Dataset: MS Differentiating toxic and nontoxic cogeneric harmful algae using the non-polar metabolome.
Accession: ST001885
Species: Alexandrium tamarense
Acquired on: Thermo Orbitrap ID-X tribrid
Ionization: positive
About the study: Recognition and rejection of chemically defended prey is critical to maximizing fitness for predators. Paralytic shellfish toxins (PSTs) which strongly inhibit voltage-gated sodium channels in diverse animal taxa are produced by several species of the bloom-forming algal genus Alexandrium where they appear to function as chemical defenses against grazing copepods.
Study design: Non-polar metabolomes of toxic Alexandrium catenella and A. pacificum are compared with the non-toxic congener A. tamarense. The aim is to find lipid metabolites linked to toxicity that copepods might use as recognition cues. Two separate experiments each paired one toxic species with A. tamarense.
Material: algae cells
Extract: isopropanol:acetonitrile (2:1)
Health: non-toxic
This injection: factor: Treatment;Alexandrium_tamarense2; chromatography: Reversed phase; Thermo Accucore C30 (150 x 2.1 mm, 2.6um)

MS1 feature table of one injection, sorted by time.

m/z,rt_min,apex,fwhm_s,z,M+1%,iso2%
922.786,9.07,8.7e5,2,1,46,-
1006.880,9.07,7.1e5,3,-,-,-
1149.974,9.07,6.4e5,7,-,-,-
928.833,9.08,4.1e6,5,1,64,25
1048.927,9.08,2.2e6,4,1,84,22
864.802,9.09,2.1e6,4,1,69,22
983.804,9.09,2.0e6,5,1,72,25
982.916,9.09,1.5e6,5,1,77,24
1062.943,9.09,1.4e6,5,1,90,38
996.932,9.09,1.0e6,4,1,70,46
1584.218,9.09,7.0e5,5,1,89,52
986.911,9.10,5.6e6,4,1,75,28
907.773,9.10,4.6e6,6,1,72,22
1838.620,9.10,1.5e6,4,1,56,33
1837.616,9.10,7.8e5,4,-,-,-
917.793,9.10,7.8e5,5,1,66,21
1036.927,9.11,4.6e6,4,1,80,29
1098.956,9.11,1.5e6,4,-,-,-
957.788,9.12,5.4e6,6,1,69,25
808.776,9.12,2.5e6,5,1,56,18
1072.947,9.13,1.2e6,7,1,70,-
1158.958,9.13,1.2e6,4,1,89,36
1177.935,9.13,9.4e5,9,1,103,-
1047.936,9.14,6.6e5,4,-,-,-
862.823,9.15,4.9e6,4,1,65,17
1172.979,9.15,4.6e6,10,1,80,34
1222.995,9.15,3.8e6,16,1,91,42
1044.917,9.15,1.8e6,4,1,63,29
852.838,9.15,1.7e6,4,1,59,20
926.817,9.15,1.6e6,5,1,71,15
866.854,9.15,1.4e6,4,1,54,18
787.715,9.15,1.4e6,4,1,52,-
946.916,9.15,8.5e5,4,1,71,29
1227.950,9.15,8.1e5,9,1,84,46
1181.042,9.15,7.5e5,9,1,86,-
867.778,9.15,7.4e5,4,1,57,22
932.901,9.15,1.1e6,4,1,51,27
1167.026,9.15,1.0e6,9,1,81,26
836.807,9.16,4.9e6,4,1,56,20
1150.986,9.16,1.9e6,4,1,21,-
1030.880,9.16,9.3e5,5,1,74,45
841.762,9.16,8.7e5,3,1,61,18
906.885,9.17,1.3e6,4,1,69,21
1153.934,9.17,1.0e6,5,1,78,36
920.901,9.17,8.6e5,4,1,59,28
1074.943,9.17,6.8e5,4,1,79,30
1070.932,9.18,2.6e6,8,1,76,-
1101.903,9.18,1.6e6,8,1,81,-
1009.820,9.18,9.9e5,4,1,82,26
1075.888,9.18,7.2e5,8,1,77,-
834.791,9.19,5.2e6,4,1,57,-
839.747,9.19,8.3e5,4,1,62,-
904.869,9.19,7.0e5,5,1,68,-
1059.835,9.20,7.1e5,3,1,85,38
888.838,9.21,4.2e6,5,1,68,22
413.266,9.21,1.1e6,9,1,29,-
958.916,9.21,8.4e5,4,1,72,28
972.932,9.22,7.1e5,4,1,67,21
1156.984,9.23,7.2e5,9,1,83,-
1128.922,9.24,1.6e6,14,1,31,-
1249.011,9.24,1.1e6,13,1,78,-
1500.253,9.24,7.9e5,4,1,141,76
761.621,9.24,7.4e5,3,1,55,18
954.849,9.25,2.5e6,4,1,68,28
906.840,9.26,2.8e6,3,-,-,-
1617.450,9.27,2.1e6,3,1,109,66
1202.014,9.27,7.1e5,8,-,-,-
906.847,9.28,1.8e6,3,1,80,33
934.880,9.28,1.4e6,4,1,85,-
808.776,9.28,1.4e6,4,1,45,-
1405.251,9.28,7.5e5,3,1,73,47
579.535,9.29,6.6e5,4,1,30,-
1080.896,9.30,2.8e6,4,1,77,32
1713.585,9.30,1.7e6,3,1,127,85
1744.556,9.30,1.4e6,3,1,116,79
910.822,9.30,1.3e6,4,1,57,34
920.864,9.30,9.2e5,5,1,77,-
1269.095,9.30,8.7e5,3,1,64,29
1199.998,9.30,8.4e5,12,-,-,-
922.880,9.31,4.3e6,4,1,75,23
1032.911,9.31,2.6e6,3,1,80,31
1159.000,9.31,1.4e6,5,1,74,29
1125.982,9.31,1.3e6,4,-,-,-
862.823,9.31,6.1e5,4,1,69,-
936.896,9.32,2.4e6,5,1,77,29
857.757,9.32,1.7e6,4,1,59,24
806.796,9.33,2.8e6,4,1,49,19
1076.973,9.33,2.4e6,4,1,53,30
1075.967,9.33,2.0e6,7,-,-,-
938.854,9.33,1.5e6,4,1,75,-
1090.989,9.33,1.1e6,4,1,85,35
890.890,9.33,1.0e6,3,1,57,-
1020.917,9.33,6.3e5,5,1,68,-
794.681,9.34,4.6e6,4,1,53,13
1048.948,9.34,3.5e6,4,1,72,-
876.875,9.34,1.4e6,4,1,71,-
962.854,9.34,1.4e6,4,1,78,19
974.911,9.35,3.0e6,4,1,60,26
988.927,9.35,2.6e6,4,1,56,20
909.788,9.35,1.8e6,4,1,56,22
1395.265,9.35,1.8e6,3,1,102,47
706.650,9.35,1.7e6,3,1,37,12
1053.903,9.35,8.0e5,4,1,73,17
1074.963,9.36,2.0e6,8,-,-,-
1016.901,9.36,1.1e6,4,1,73,24
956.855,9.36,1.0e6,3,1,28,-
1251.026,9.36,9.9e5,6,1,107,-
1226.014,9.36,6.9e5,9,1,46,-
1184.958,9.37,5.6e6,3,1,81,38
1148.979,9.37,5.4e6,9,1,83,-
1127.919,9.37,2.0e6,14,-,-,-
1193.042,9.37,1.5e6,13,1,78,-
1185.016,9.37,1.4e6,5,1,78,35
1207.057,9.37,9.9e5,7,1,111,-
1046.932,9.37,7.4e5,4,1,65,-
1174.995,9.38,1.9e6,12,1,102,-
1105.935,9.38,9.3e5,4,1,62,30
1100.979,9.38,3.9e6,5,1,79,32
1171.057,9.39,6.8e5,5,1,89,-
1024.963,9.40,6.1e5,4,1,78,27
1006.880,9.41,5.5e6,4,1,69,22
1072.948,9.41,2.8e6,4,1,83,-
1195.057,9.41,2.0e6,5,1,79,29
1010.948,9.41,9.5e5,3,1,70,22
892.833,9.41,7.2e5,4,1,64,-
1277.042,9.41,6.6e5,6,1,99,44
1098.964,9.42,3.1e6,7,1,79,-
1129.934,9.42,2.3e6,5,1,78,27
920.901,9.42,1.7e6,3,1,53,19
1203.026,9.42,1.7e6,4,1,82,32
1014.942,9.42,1.6e6,4,1,76,32
906.885,9.42,1.6e6,4,1,79,23
1209.073,9.42,1.6e6,5,1,84,39
935.804,9.42,1.1e6,4,1,62,-
1064.958,9.42,1.1e6,4,1,72,28
985.819,9.42,1.0e6,4,1,62,22
954.849,9.43,4.9e6,4,1,72,20
960.932,9.43,2.4e6,4,1,69,27
1000.927,9.43,2.1e6,4,1,70,32
974.948,9.43,2.0e6,4,1,63,25
1181.966,9.43,9.3e5,7,1,76,34
880.870,9.44,2.0e6,4,1,69,24
1050.942,9.44,1.4e6,4,1,82,36
815.747,9.44,1.3e6,3,1,37,21
1201.010,9.44,1.1e6,6,1,73,-
895.809,9.44,8.9e5,4,1,64,26
537.524,9.44,8.7e5,4,1,52,-
841.762,9.44,8.3e5,4,1,60,26
313.274,9.44,7.2e5,3,1,28,-
793.765,9.44,7.0e5,3,1,47,-
1253.041,9.44,6.6e5,6,1,86,49
551.503,9.44,6.6e5,3,1,34,-
934.916,9.45,1.8e6,4,1,78,23
894.885,9.45,1.5e6,4,1,59,24
948.932,9.45,1.5e6,4,1,58,25
1303.058,9.45,9.4e5,5,1,107,51
1211.031,9.45,6.5e5,6,1,63,-
1221.073,9.47,2.0e6,5,1,88,33
1155.950,9.47,2.0e6,4,1,81,38
1235.089,9.47,1.3e6,5,1,108,41
1126.994,9.48,3.1e6,5,1,93,-
1040.958,9.49,8.2e5,3,1,73,-
832.812,9.49,7.1e5,3,1,50,-
1795.663,9.50,2.0e6,3,1,127,82
1026.942,9.50,1.2e6,3,1,61,-
911.804,9.50,4.4e6,3,1,66,23
806.796,9.50,3.3e6,4,1,57,22
1048.948,9.50,1.7e6,4,1,74,-
1022.932,9.50,1.4e6,3,1,62,32
1147.057,9.50,1.1e6,4,1,63,31
1034.927,9.50,1.1e6,3,1,66,37
962.911,9.50,9.2e5,3,1,62,-
1173.073,9.50,8.4e5,3,1,81,-
938.854,9.50,8.3e5,3,1,64,-
1081.935,9.50,8.2e5,4,1,90,29
1161.073,9.50,7.9e5,4,1,82,30
1107.950,9.50,7.8e5,3,1,95,36
935.883,9.50,6.6e5,4,1,34,-
1769.648,9.50,6.4e5,3,1,108,-
950.911,9.51,3.4e6,3,1,66,20
1074.964,9.51,1.4e6,4,1,59,-
1187.089,9.51,6.6e5,4,1,78,-
885.789,9.51,6.4e5,4,1,66,-
964.927,9.52,2.0e6,3,1,72,26
982.880,9.53,5.1e6,6,1,72,31
1319.234,9.53,4.5e6,3,1,94,50
1359.266,9.53,1.5e6,3,1,125,59
1002.943,9.53,1.1e6,4,1,72,-
1421.282,9.53,9.2e5,3,1,101,54
1129.010,9.54,3.8e6,4,1,86,30
770.681,9.54,3.2e6,3,1,54,17
1307.235,9.54,1.1e6,3,1,97,38
668.634,9.54,9.2e5,3,1,46,-
1016.958,9.54,7.8e5,3,1,67,26
708.666,9.54,7.2e5,2,1,36,-
836.728,9.55,4.5e6,3,1,70,20
1179.025,9.55,3.0e6,3,1,81,38
371.316,9.55,1.9e6,38,1,29,-
369.352,9.55,1.9e6,4,1,24,-
1205.041,9.55,9.4e5,4,1,67,-
